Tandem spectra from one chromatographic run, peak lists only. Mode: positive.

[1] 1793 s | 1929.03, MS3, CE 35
Peak,m/e,intensity %
1,1887.7559,100
2,1788.7627,46
3,1863.9141,45
4,1877.5425,38
5,1908.5977,32
6,1921.5330,22
7,1196.4033,21
8,1905.7842,18
9,1898.9712,10
10,1878.5828,10
11,1923.4365,10
12,1917.4023,8
13,1895.3755,8
14,1872.6565,8
15,1764.7876,7
16,1750.5569,7
17,1656.4292,5
18,1904.7727,5

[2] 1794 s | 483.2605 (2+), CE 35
Peak,m/e,intensity %
1,810.4777,100
2,811.5696,44
3,474.3473,32
4,711.5017,18
5,552.4074,17
6,347.1558,14
7,610.4903,14
8,156.0184,12
9,766.6574,11
10,594.8382,10
11,782.5152,9
12,680.5241,8
13,553.5167,8
14,437.6198,8
15,447.7564,7
16,451.1559,7
17,567.9603,6
18,280.2374,6

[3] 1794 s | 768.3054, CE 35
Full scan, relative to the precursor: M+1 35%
Peak,m/e,intensity %
1,750.1838,100
2,714.2990,60
3,684.2897,14
4,581.1217,9
5,696.1152,5
6,617.2819,5
7,732.7173,3
8,482.1854,3
9,740.7169,3
10,755.5550,2
11,757.2007,2
12,599.0525,2
13,710.3337,2
14,753.4542,2
15,606.3303,2
16,728.3851,2
17,751.2758,2
18,722.9722,2

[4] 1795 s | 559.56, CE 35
Peak,m/e,intensity %
1,526.6160,100
2,550.9637,40
3,506.9008,40
4,541.8827,28
5,546.8177,26
6,549.8378,22
7,520.3626,21
8,489.2805,20
9,546.1052,19
10,494.1237,19
11,534.6392,18
12,522.4222,16
13,379.0462,15
14,502.5389,15
15,471.2458,13
16,454.0049,12
17,516.7038,11
18,543.6042,11

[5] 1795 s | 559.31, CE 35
Peak,m/e,intensity %
1,526.5127,100
2,550.8324,90
3,549.8472,58
4,494.4453,39
5,431.7738,33
6,538.1086,33
7,543.1015,27
8,506.9603,21
9,244.1602,20
10,551.7304,19
11,541.6193,19
12,489.3402,19
13,545.9725,17
14,548.2383,16
15,538.8763,13
16,544.0473,13
17,539.5634,12
18,532.4844,11

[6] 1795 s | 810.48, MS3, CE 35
Peak,m/e,intensity %
1,782.6006,100
2,766.6196,29
3,711.4509,11
4,792.5811,6
5,738.1949,3
6,667.5682,3
7,765.8769,3
8,764.5877,2
9,738.9454,2
10,705.5832,1
11,610.4151,1

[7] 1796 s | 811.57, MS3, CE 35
Peak,m/e,intensity %
1,783.5799,100
2,767.4710,94
3,793.3181,9
4,712.6428,9
5,668.4389,4
6,512.6470,3
7,711.3322,2

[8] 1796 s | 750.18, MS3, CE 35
Peak,m/e,intensity %
1,714.3737,100
2,617.3804,18
3,696.0499,13
4,599.2303,12
5,518.0513,8
6,581.3936,8
7,401.1051,7
8,482.0774,6
9,434.4644,5
10,463.8849,3

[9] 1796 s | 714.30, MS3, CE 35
Peak,m/e,intensity %
1,581.3245,100
2,482.1458,59
3,696.2255,56
4,679.2582,22
5,464.2562,9
6,563.2545,9
7,571.4630,7
8,547.8535,4
9,616.4598,4
10,219.1366,4
11,678.1544,3
12,696.9470,3
13,336.1318,3
14,310.0967,2
15,436.0973,2
16,554.1874,2
17,564.6060,2
18,635.6602,2

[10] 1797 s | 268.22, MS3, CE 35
Peak,m/e,intensity %
1,212.0332,100
2,252.2337,5
3,184.0228,1

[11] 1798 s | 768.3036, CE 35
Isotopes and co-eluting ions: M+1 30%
Peak,m/e,intensity %
1,750.2913,100
2,714.2427,59
3,753.2017,18
4,754.9366,11
5,606.2164,8
6,759.3621,8
7,617.4315,7
8,738.0063,7
9,684.1829,6
10,482.1932,4
11,599.1833,3
12,567.2039,3
13,518.2567,3
14,581.4502,3
15,536.3676,2
16,390.1713,2
17,497.7816,2
18,563.1054,2

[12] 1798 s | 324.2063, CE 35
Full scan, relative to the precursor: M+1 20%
Peak,m/e,intensity %
1,268.2231,100
2,212.0484,2
3,306.1147,1

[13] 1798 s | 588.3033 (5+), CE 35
Peak,m/e,intensity %
1,684.9092,100
2,1987.3634,49
3,1917.4911,42
4,1906.3512,32
5,1981.7068,16
6,1893.8910,12
7,656.7103,11
8,1934.0751,9
9,875.1640,9
10,1973.4261,9
11,1991.1273,9
12,1861.4432,8
13,680.5166,7
14,692.5543,6
15,1967.3298,6
16,734.3686,6
17,686.2524,5
18,1826.9935,5

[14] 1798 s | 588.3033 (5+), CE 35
Peak,m/e,intensity %
1,684.9174,100
2,875.1906,12
3,680.4089,10
4,656.5455,10
5,1958.9695,6
6,635.4815,5
7,1935.6810,4
8,1983.3137,4
9,733.9527,4
10,686.4294,3
11,1975.0945,3
12,1982.5016,3
13,692.3369,3
14,703.0237,3
15,203.0724,3
16,1968.9042,3
17,1934.0798,2
18,1927.3868,2

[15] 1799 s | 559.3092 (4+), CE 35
Peak,m/e,intensity %
1,701.7655,100
2,583.0190,53
3,658.8752,43
4,620.6668,26
5,526.4749,23
6,1981.2762,22
7,1972.0599,20
8,1887.1788,18
9,1993.8485,14
10,1988.7913,12
11,1849.6998,11
12,550.2700,9
13,1997.1356,8
14,551.2188,8
15,542.0693,8
16,546.1017,7
17,621.3334,7
18,549.3985,7

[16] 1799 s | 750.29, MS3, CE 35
Peak,m/e,intensity %
1,714.2503,100
2,617.1791,75
3,581.4357,58
4,696.3428,18
5,589.5042,17
6,482.1929,15
7,327.7969,15
8,684.1778,13
9,451.9709,11
10,562.7490,9
11,733.1526,8
12,714.8686,8
13,582.3002,8
14,390.2929,4
15,605.9459,3
16,493.1742,3

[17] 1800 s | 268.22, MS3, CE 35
Peak,m/e,intensity %
1,212.1237,100
2,252.1908,5

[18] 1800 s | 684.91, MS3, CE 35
Peak,m/e,intensity %
1,656.7317,100
2,635.5483,58
3,631.4417,34
4,621.7557,10
5,579.0309,9
6,649.6740,6
7,642.0512,5
8,636.4838,4
9,645.3703,4
10,663.7643,4
11,628.2180,3
12,593.4559,3
13,657.7490,2
14,564.9500,2
15,669.4761,2
16,622.4968,2
17,675.7344,1
18,673.2925,1

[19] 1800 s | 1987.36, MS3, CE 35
Peak,m/e,intensity %
1,1984.0217,100
2,1962.2439,74
3,1960.6641,37
4,1966.4119,35
5,1967.8962,17
6,1931.3240,15
7,1935.1360,11
8,1921.7639,11
9,1830.0125,7
10,1951.5239,7
11,1979.0388,6
12,1956.1370,5
13,1761.7366,5
14,1937.2246,5
15,1973.5784,5
16,1972.4827,4
17,1979.8279,4
18,1935.7478,4

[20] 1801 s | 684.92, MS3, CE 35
Peak,m/e,intensity %
1,656.6525,100
2,635.6960,82
3,631.3932,25
4,649.7886,11
5,621.9189,11
6,579.0911,10
7,593.5333,10
8,636.5578,4
9,673.5145,4
10,628.2850,4
11,584.6865,3
12,663.5472,3
13,652.0501,2
14,643.9113,2
15,594.3965,2
16,645.0436,2
17,641.8038,2
18,377.3519,2

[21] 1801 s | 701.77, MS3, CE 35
Peak,m/e,intensity %
1,658.3375,100
2,687.3797,96
3,652.9855,90
4,587.7034,78
5,688.5573,75
6,693.2528,66
7,673.4050,65
8,680.0891,51
9,656.4982,36
10,647.2563,35
11,642.3789,34
12,533.5196,20
13,226.2592,15

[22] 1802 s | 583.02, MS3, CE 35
Peak,m/e,intensity %
1,497.1091,100
2,497.8851,79
3,571.0858,76
4,574.0235,76
5,571.7518,66
6,519.6237,57
7,521.1780,56
8,534.3536,52
9,506.8968,49
10,454.3741,47
11,526.9234,43
12,502.9404,38
13,568.1905,33
14,483.4517,30
15,540.1835,27
16,555.3868,20
17,554.5268,16
18,364.3003,15

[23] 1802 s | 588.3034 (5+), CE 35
Peak,m/e,intensity %
1,684.9926,100
2,680.3896,9
3,656.7942,8
4,875.1463,8
5,1986.0027,7
6,734.1010,4
7,1926.2883,4
8,692.4501,4
9,635.5001,4
10,203.0611,3
11,631.4396,3
12,1989.8933,3
13,686.5652,3
14,1954.7444,3
15,652.2025,2
16,1946.9301,2
17,1988.2748,2
18,1941.2037,2

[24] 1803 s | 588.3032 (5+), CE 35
Peak,m/e,intensity %
1,684.9936,100
2,1973.7599,17
3,680.4849,13
4,656.7531,10
5,875.1058,7
6,692.5092,5
7,875.7339,5
8,1953.8129,4
9,686.7000,3
10,733.9978,2
11,203.0915,2
12,635.4744,2
13,1993.9008,2
14,1956.1954,2
15,1989.8234,2
16,578.7604,2
17,1837.3776,1
18,869.3524,1

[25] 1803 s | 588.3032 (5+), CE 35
Peak,m/e,intensity %
1,684.9077,100
2,1995.2047,22
3,875.0595,18
4,656.5794,11
5,680.5056,11
6,635.5815,7
7,734.2565,6
8,692.3311,5
9,1996.6600,4
10,778.5311,4
11,1950.7087,4
12,685.9766,4
13,203.1354,3
14,573.5294,3
15,687.6594,2
16,1949.6017,2
17,577.3430,2
18,579.1171,2

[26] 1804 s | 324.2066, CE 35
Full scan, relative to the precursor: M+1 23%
Peak,m/e,intensity %
1,268.1180,100
2,212.0670,2
3,208.1991,1

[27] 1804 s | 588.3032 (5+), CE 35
Peak,m/e,intensity %
1,685.0652,100
2,680.5521,11
3,1967.2390,7
4,656.9924,5
5,875.8054,4
6,875.0112,4
7,635.6432,3
8,734.1352,3
9,686.4036,2
10,692.5794,2
11,1975.5668,2
12,203.0737,2
13,656.3694,1
14,687.3784,1
15,575.6210,1
16,1862.1451,1
17,688.3543,1
18,652.1547,1

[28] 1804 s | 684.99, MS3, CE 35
Peak,m/e,intensity %
1,656.7061,100
2,635.6686,93
3,631.7986,19
4,649.6573,16
5,631.1582,15
6,579.1052,12
7,642.0271,12
8,657.5659,9
9,593.9470,7
10,669.8646,7
11,622.3674,5
12,632.5060,5
13,673.6295,5
14,667.0131,5
15,636.5424,4
16,663.1807,4
17,648.1047,3
18,652.2687,2

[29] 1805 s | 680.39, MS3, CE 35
Peak,m/e,intensity %
1,652.1461,100
2,635.6630,39
3,627.7554,14
4,630.9201,3
5,578.9168,3
6,622.5442,2

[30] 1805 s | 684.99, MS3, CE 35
Peak,m/e,intensity %
1,656.8174,100
2,635.7059,63
3,631.1914,28
4,649.6856,15
5,636.4617,10
6,621.4982,6
7,631.8640,5
8,579.0721,5
9,673.4797,3
10,632.9538,3
11,675.9143,3
12,594.1410,3
13,593.4184,3
14,584.3766,3
15,674.6852,3
16,550.7363,2
17,663.7874,2
18,652.1127,2

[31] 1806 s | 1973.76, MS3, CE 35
Peak,m/e,intensity %
1,1921.1743,100
2,1948.2478,47
3,1937.3025,46
4,1942.5979,22
5,1966.2551,19
6,1945.8977,19
7,1967.1814,18
8,1885.2083,18
9,1905.2529,15
10,1965.3132,14
11,1968.0171,14
12,1972.0178,13
13,1961.5681,12
14,1900.8459,12
15,1960.7561,12
16,1838.0864,10
17,1943.7573,7
18,1963.6782,6

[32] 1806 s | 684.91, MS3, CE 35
Peak,m/e,intensity %
1,656.6071,100
2,635.4904,52
3,631.4614,35
4,579.0219,16
5,673.5804,16
6,621.5222,8
7,663.5891,7
8,674.2980,5
9,593.3573,4
10,622.5759,4
11,639.5413,3
12,565.9731,3
13,604.3698,3
14,649.2637,2
15,634.1501,2
16,522.0620,2
17,564.7563,1
18,482.9810,1

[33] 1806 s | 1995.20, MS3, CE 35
Peak,m/e,intensity %
1,1977.7458,100
2,1912.5164,31
3,1954.7258,28
4,1949.4124,17
5,1936.9150,13
6,1786.9565,9
7,1969.2922,9
8,1924.8191,8
9,1962.2776,6
10,1989.7000,5
11,1886.0908,5
12,1975.0540,5
13,1985.7209,4
14,1919.2468,4
15,1863.7395,4
16,1991.2747,3
17,1984.7815,3
18,1987.0417,2

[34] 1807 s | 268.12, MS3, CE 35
Peak,m/e,intensity %
1,212.1292,100
2,252.1298,6

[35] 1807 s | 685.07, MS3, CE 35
Peak,m/e,intensity %
1,635.6890,100
2,656.9279,86
3,631.2012,40
4,651.8649,23
5,636.6022,18
6,621.5095,18
7,649.8480,17
8,579.1242,15
9,632.3714,9
10,658.4756,7
11,673.7753,5
12,622.4017,4
13,491.8508,4
14,642.5725,3
15,565.8741,2
16,346.3611,2
17,637.2776,2
18,638.8022,2

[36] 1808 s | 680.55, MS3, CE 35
Peak,m/e,intensity %
1,652.2529,100
2,636.1530,53
3,327.0618,5

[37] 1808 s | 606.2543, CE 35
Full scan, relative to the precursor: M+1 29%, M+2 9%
Peak,m/e,intensity %
1,473.1758,100
2,374.1691,33
3,588.4340,7
4,361.2070,7
5,589.1942,6
6,456.3032,5
7,445.1851,5
8,246.1119,4
9,343.2151,3
10,357.1650,2
11,587.4019,2
12,455.3385,2
13,571.3257,2
14,597.5476,1
15,492.3892,1
16,356.1162,1
17,228.0119,1

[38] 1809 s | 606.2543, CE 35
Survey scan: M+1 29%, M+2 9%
Peak,m/e,intensity %
1,473.1880,100
2,374.1592,37
3,474.1780,32
4,375.1562,10
5,589.2570,8
6,361.1973,7
7,588.3431,6
8,445.2877,6
9,245.9731,5
10,456.1407,4
11,590.2752,3
12,457.1895,3
13,357.0939,3
14,343.2925,2
15,597.4008,2
16,572.1596,2
17,356.1846,2
18,344.2591,2

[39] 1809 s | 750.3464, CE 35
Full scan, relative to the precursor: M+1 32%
Peak,m/e,intensity %
1,732.1625,100
2,696.3698,83
3,666.4172,22
4,721.0092,14
5,678.4589,12
6,714.4551,9
7,729.5217,9
8,737.1951,9
9,723.6385,8
10,717.7735,8
11,719.4482,7
12,734.1065,6
13,736.5821,6
14,740.1968,5
15,689.2629,4
16,599.1701,4
17,563.1439,4
18,738.4515,4

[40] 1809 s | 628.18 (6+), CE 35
Peak,m/e,intensity %
1,617.0319,100
2,1900.4896,66
3,613.8805,33
4,1908.7869,31
5,677.3737,23
6,467.3571,17
7,1962.2413,16
8,678.0779,14
9,610.2681,13
10,1959.8273,13
11,609.4836,12
12,662.8776,12
13,611.2899,11
14,521.4360,11
15,618.1612,11
16,619.4448,11
17,683.4152,10
18,600.0728,10

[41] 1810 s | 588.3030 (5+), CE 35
Peak,m/e,intensity %
1,1948.2264,100
2,684.9554,79
3,1947.0922,33
4,1995.0370,29
5,1821.2366,23
6,1876.9161,20
7,875.2228,20
8,1908.3372,19
9,1991.2321,11
10,1805.1285,11
11,1800.5250,9
12,1941.8092,9
13,1981.9779,9
14,578.5969,9
15,1889.7047,9
16,1983.0438,8
17,635.8788,7
18,1972.3766,6

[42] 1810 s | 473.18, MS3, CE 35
Peak,m/e,intensity %
1,374.1658,100
2,456.2305,43
3,445.1879,22
4,455.3082,15
5,228.1674,13
6,387.1588,7
7,246.0707,6
8,342.2453,5
9,397.2210,4
10,359.1525,4
11,200.0344,4
12,439.1754,4
13,259.9879,3
14,357.1933,3
15,438.2237,3
16,356.1917,3
17,262.8204,3
18,428.2821,3

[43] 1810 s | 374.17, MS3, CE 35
Peak,m/e,intensity %
1,356.2814,100
2,357.2077,93
3,340.0811,36
4,339.1754,22
5,298.1370,19
6,246.1507,10
7,321.9697,5
8,328.2644,3
9,346.1327,1

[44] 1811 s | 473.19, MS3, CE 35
Peak,m/e,intensity %
1,374.2621,100
2,456.2122,42
3,445.2323,18
4,455.3360,16
5,228.1287,8
6,246.1598,8
7,342.2805,7
8,325.3103,6
9,387.0632,5
10,427.9537,4
11,397.2894,4
12,356.3772,4
13,373.6304,3
14,324.5272,3
15,200.1642,2
16,438.9752,2
17,359.1511,2
18,438.2569,2

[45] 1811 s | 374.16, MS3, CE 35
Peak,m/e,intensity %
1,356.2882,100
2,357.2046,79
3,340.2157,42
4,339.1492,27
5,298.2012,23
6,246.0438,9
7,321.9675,5
8,218.1026,5
9,315.1079,3
10,170.1568,1
11,242.1232,1

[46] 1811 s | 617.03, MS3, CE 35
Peak,m/e,intensity %
1,600.6104,100
2,608.6037,27
3,605.6668,27
4,592.7711,22
5,513.9248,21
6,606.6121,20
7,442.9034,20
8,512.8055,16
9,572.8164,16
10,571.3402,15
11,556.0324,15
12,607.6530,14
13,594.8459,10
14,286.4689,9
15,534.9548,7
16,539.8296,5
17,522.8443,5

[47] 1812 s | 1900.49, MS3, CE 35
Peak,m/e,intensity %
1,1882.0144,100
2,1883.5793,88
3,1851.9854,17
4,1816.0505,13
5,1882.6161,12
6,1863.8439,12
7,1853.7753,9
8,1869.8716,9
9,1779.1530,8
10,1895.9969,7
11,1770.1403,7
12,1646.2957,7
13,1744.1151,7
14,1566.4729,6
15,1677.9196,6
16,1875.2396,5
17,989.2190,5
18,1727.6869,4

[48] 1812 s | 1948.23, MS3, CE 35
Peak,m/e,intensity %
1,1876.3296,100
2,1901.9292,80
3,1881.3079,66
4,1882.5542,39
5,1936.5950,15
6,1843.5820,13
7,1918.6538,13
8,1920.1624,13
9,1938.0459,12
10,1923.7402,11
11,1875.5027,11
12,1697.9031,10
13,1906.1633,10
14,1912.5940,8
15,1904.8567,5
16,1900.4270,5
17,1886.7615,5
18,1891.5420,5

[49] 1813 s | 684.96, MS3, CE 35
Peak,m/e,intensity %
1,631.6470,100
2,635.3233,40
3,635.9680,19
4,646.7563,18
5,578.9503,15

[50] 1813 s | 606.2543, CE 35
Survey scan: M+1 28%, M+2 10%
Peak,m/e,intensity %
1,473.1978,100
2,374.1728,38
3,361.2433,7
4,588.4835,7
5,445.2567,5
6,589.3544,4
7,246.0824,4
8,456.2714,3
9,356.9102,3
10,571.1414,2
11,455.4555,2
12,343.2170,2
13,587.7332,1
14,594.5054,1
15,228.0397,1

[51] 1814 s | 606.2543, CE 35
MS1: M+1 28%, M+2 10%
Peak,m/e,intensity %
1,473.1981,100
2,374.1835,34
3,474.2183,27
4,589.2245,9
5,588.2596,8
6,361.1924,8
7,375.2023,8
8,456.1888,6
9,246.0482,3
10,445.2817,3
11,357.1871,3
12,343.2231,3
13,590.1628,3
14,571.2031,2
15,344.2861,2
16,455.2899,2
17,457.2427,2
18,362.2584,1

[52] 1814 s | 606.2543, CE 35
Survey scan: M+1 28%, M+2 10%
Peak,m/e,intensity %
1,474.2362,100
2,475.2336,41
3,375.1512,35
4,473.2930,33
5,374.1730,18
6,376.2631,17
7,590.3004,11
8,589.4052,7
9,591.4534,7
10,361.1791,5
11,446.2982,5
12,457.1071,5
13,362.2679,4
14,572.1773,4
15,458.2764,3
16,595.4378,3
17,344.2565,2
18,358.1599,2

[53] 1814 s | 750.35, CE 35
Peak,m/e,intensity %
1,732.3423,100
2,696.4864,50
3,695.7967,15
4,666.2755,15
5,678.2690,12
6,598.9986,10
7,719.8903,8
8,736.3396,8
9,581.4793,7
10,563.2620,6
11,706.5788,6
12,716.8284,4
13,588.0362,4
14,455.2620,4
15,714.2057,4
16,597.8079,3
17,500.1363,3
18,464.3226,3

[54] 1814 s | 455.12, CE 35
Peak,m/e,intensity %
1,293.1378,100
2,445.4713,20
3,442.9071,15
4,443.6929,12
5,439.3264,12
6,435.3549,11
7,330.7377,10
8,335.1992,8
9,294.2594,7
10,438.6934,6
11,427.1942,4
12,385.0032,4
13,416.1713,4
14,390.3546,4
15,354.3782,3
16,234.0531,3
17,441.8311,3
18,437.3816,3

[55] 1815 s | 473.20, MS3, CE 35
Peak,m/e,intensity %
1,374.1198,100
2,456.3369,43
3,455.2280,23
4,445.0977,16
5,228.0974,13
6,245.9992,9
7,357.1945,7
8,260.1777,5
9,397.0808,5
10,380.0003,5
11,359.1380,5
12,325.0882,4
13,428.1007,4
14,362.3050,4
15,387.0262,3
16,439.1965,3
17,356.2820,3
18,345.7199,3

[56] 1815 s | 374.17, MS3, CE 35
Peak,m/e,intensity %
1,356.2333,100
2,357.1481,94
3,340.0199,54
4,339.1434,35
5,298.1617,27
6,246.0642,9
7,322.1886,3
8,228.0442,2
9,229.0919,1
10,218.1939,1
11,242.3244,1

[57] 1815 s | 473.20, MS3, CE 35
Peak,m/e,intensity %
1,374.1273,100
2,456.3280,39
3,445.3044,21
4,455.2446,15
5,228.0017,10
6,246.0309,7
7,342.2397,5
8,397.2086,5
9,357.1301,5
10,387.1389,4
11,260.1038,4
12,356.1336,3
13,359.0309,2
14,380.0905,2
15,200.1066,2
16,438.4170,2
17,344.9537,2
18,325.1760,2

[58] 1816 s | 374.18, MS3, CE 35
Peak,m/e,intensity %
1,356.1972,100
2,357.2326,94
3,340.1888,47
4,339.2136,39
5,298.0906,28
6,246.1605,9
7,321.9044,4
8,308.4394,2
9,263.0219,2
10,218.0466,2
11,328.2099,2
12,287.9775,1
13,228.0930,1

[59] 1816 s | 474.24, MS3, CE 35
Peak,m/e,intensity %
1,375.2285,100
2,457.2601,38
3,374.1883,29
4,446.2466,28
5,456.2039,22
6,398.1770,5
7,228.2156,5
8,343.2340,4
9,245.9789,4
10,388.2782,4
11,229.1928,4
12,339.2491,4
13,260.0671,4
14,357.4438,4
15,342.1569,3
16,346.0920,3
17,358.1255,3
18,211.0236,2

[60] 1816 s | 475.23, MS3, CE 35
Peak,m/e,intensity %
1,376.2783,100
2,458.2301,69
3,457.2914,26
4,375.2222,18
5,330.4382,14
6,228.0979,9
7,248.1100,8
8,447.2448,7
9,361.2288,7
10,446.5717,7
11,183.2274,6
12,343.3033,6
13,358.8066,6
14,220.1814,5
15,389.1341,5
16,380.0306,4
17,230.3927,4
18,201.2514,4

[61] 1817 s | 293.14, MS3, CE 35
Peak,m/e,intensity %
1,274.9604,100

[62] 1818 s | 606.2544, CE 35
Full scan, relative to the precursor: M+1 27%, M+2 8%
Peak,m/e,intensity %
1,473.2708,100
2,374.2589,33
3,361.1454,8
4,589.2112,7
5,588.2124,6
6,456.1519,6
7,445.2618,5
8,357.2505,3
9,246.0377,3
10,594.9077,2
11,343.2425,2
12,571.1599,2
13,356.3852,1
14,455.2431,1
15,344.3200,1

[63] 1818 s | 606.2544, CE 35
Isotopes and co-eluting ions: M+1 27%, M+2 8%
Peak,m/e,intensity %
1,473.2141,100
2,374.1666,33
3,474.1823,31
4,589.2499,9
5,375.1630,8
6,588.0473,7
7,361.1536,7
8,456.2657,5
9,246.0950,4
10,343.2205,3
11,357.1827,3
12,445.2434,2
13,590.3172,2
14,362.2098,2
15,492.3159,2
16,571.2264,1
17,227.9221,1
18,595.7911,1

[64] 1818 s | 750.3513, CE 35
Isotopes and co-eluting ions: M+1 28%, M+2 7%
Peak,m/e,intensity %
1,732.2120,100
2,696.3160,83
3,737.1384,15
4,666.2796,15
5,563.2947,8
6,678.4548,7
7,588.4296,6
8,733.2148,6
9,706.8723,5
10,700.2493,4
11,464.2227,4
12,714.6923,4
13,714.0677,4
14,728.6022,4
15,725.8297,3
16,729.6587,3
17,727.1188,3
18,361.2993,3

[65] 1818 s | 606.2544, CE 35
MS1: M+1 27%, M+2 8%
Peak,m/e,intensity %
1,474.2029,100
2,475.1990,44
3,375.2703,29
4,473.1508,23
5,374.2516,22
6,376.2578,15
7,590.1424,12
8,597.0040,8
9,362.1049,5
10,246.1250,5
11,589.1301,5
12,457.1383,4
13,446.2098,4
14,591.3027,4
15,344.2656,3
16,361.1353,3
17,572.4301,3
18,358.3110,3

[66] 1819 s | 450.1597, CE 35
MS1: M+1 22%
Peak,m/e,intensity %
1,271.0145,100
2,432.4012,49
3,441.2137,20
4,422.1248,15
5,435.9840,9
6,437.9710,8
7,414.3710,7
8,399.1992,6
9,426.9470,5
10,438.6975,5
11,253.0419,4
12,336.2199,4
13,428.7968,4
14,436.7853,3
15,232.9229,3
16,384.0298,3
17,418.1773,3
18,386.7672,3

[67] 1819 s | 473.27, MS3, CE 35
Peak,m/e,intensity %
1,374.2246,100
2,456.3339,41
3,445.2381,23
4,455.3693,20
5,246.0632,9
6,228.0395,8
7,342.1111,7
8,357.0952,6
9,260.0027,5
10,397.2297,5
11,387.1139,5
12,359.2730,4
13,428.2639,3
14,356.1619,3
15,325.1008,3
16,379.9362,2
17,438.2044,2
18,369.1812,2

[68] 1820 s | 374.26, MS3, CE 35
Peak,m/e,intensity %
1,356.3053,100
2,357.1667,80
3,340.2106,34
4,339.3879,30
5,298.1982,13
6,227.9619,11
7,245.9372,5
8,322.0740,2
9,106.2317,2
10,244.9474,2
11,129.0559,1

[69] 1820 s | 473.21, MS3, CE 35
Peak,m/e,intensity %
1,374.1478,100
2,456.2437,34
3,445.2555,19
4,455.2084,15
5,228.1532,10
6,246.0947,10
7,260.0868,8
8,342.0934,5
9,356.2718,5
10,359.2224,4
11,357.1320,3
12,345.1846,2
13,182.0185,2
14,397.1795,2
15,379.9478,2
16,427.4832,2
17,428.3127,2
18,328.8743,2

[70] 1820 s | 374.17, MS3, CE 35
Peak,m/e,intensity %
1,357.2689,100
2,356.1700,77
3,339.1655,29
4,340.1727,20
5,298.1642,17
6,322.2621,13
7,211.3223,3
8,328.2501,2
9,246.1475,2
10,133.0130,2

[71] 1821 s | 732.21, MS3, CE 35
Peak,m/e,intensity %
1,696.3311,100
2,455.0984,43
3,678.5234,26
4,666.4341,24
5,693.9720,20
6,654.1545,18
7,563.2863,16
8,675.0814,10
9,535.2277,8
10,356.1408,7
11,434.5251,7
12,533.2784,6
13,445.3679,6
14,464.0122,6
15,660.4829,5
16,599.4410,4
17,372.3368,4
18,649.4371,4

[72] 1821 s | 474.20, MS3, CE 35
Peak,m/e,intensity %
1,375.1584,100
2,374.0773,56
3,326.3688,33
4,457.4222,25
5,340.9394,22
6,456.2574,18
7,446.2874,18
8,228.2231,14
9,357.2223,12
10,362.1485,6
11,339.3748,6
12,388.1363,5
13,328.6187,5

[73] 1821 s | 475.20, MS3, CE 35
Peak,m/e,intensity %
1,457.3625,100
2,294.2240,95
3,227.9666,63
4,440.5879,63
5,376.2364,56
6,458.3274,37
7,327.1772,34
8,429.5913,19
9,248.3546,19
10,389.2518,18

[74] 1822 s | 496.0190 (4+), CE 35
Peak,m/e,intensity %
1,617.3738,100
2,574.3313,23
3,465.4413,19
4,422.5730,13
5,483.1857,12
6,536.2702,12
7,697.6968,10
8,487.7701,8
9,487.1152,7
10,568.6132,7
11,611.2932,7
12,618.4824,5
13,463.1308,5
14,1972.8313,4
15,485.4382,3
16,588.2164,3
17,466.2399,3
18,612.1042,3

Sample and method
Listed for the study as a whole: food metagenome, blank sample
Instrument: LTQ-FT (Thermo Fisher Scientific)
This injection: organism: food metagenome; food: Bread
Project: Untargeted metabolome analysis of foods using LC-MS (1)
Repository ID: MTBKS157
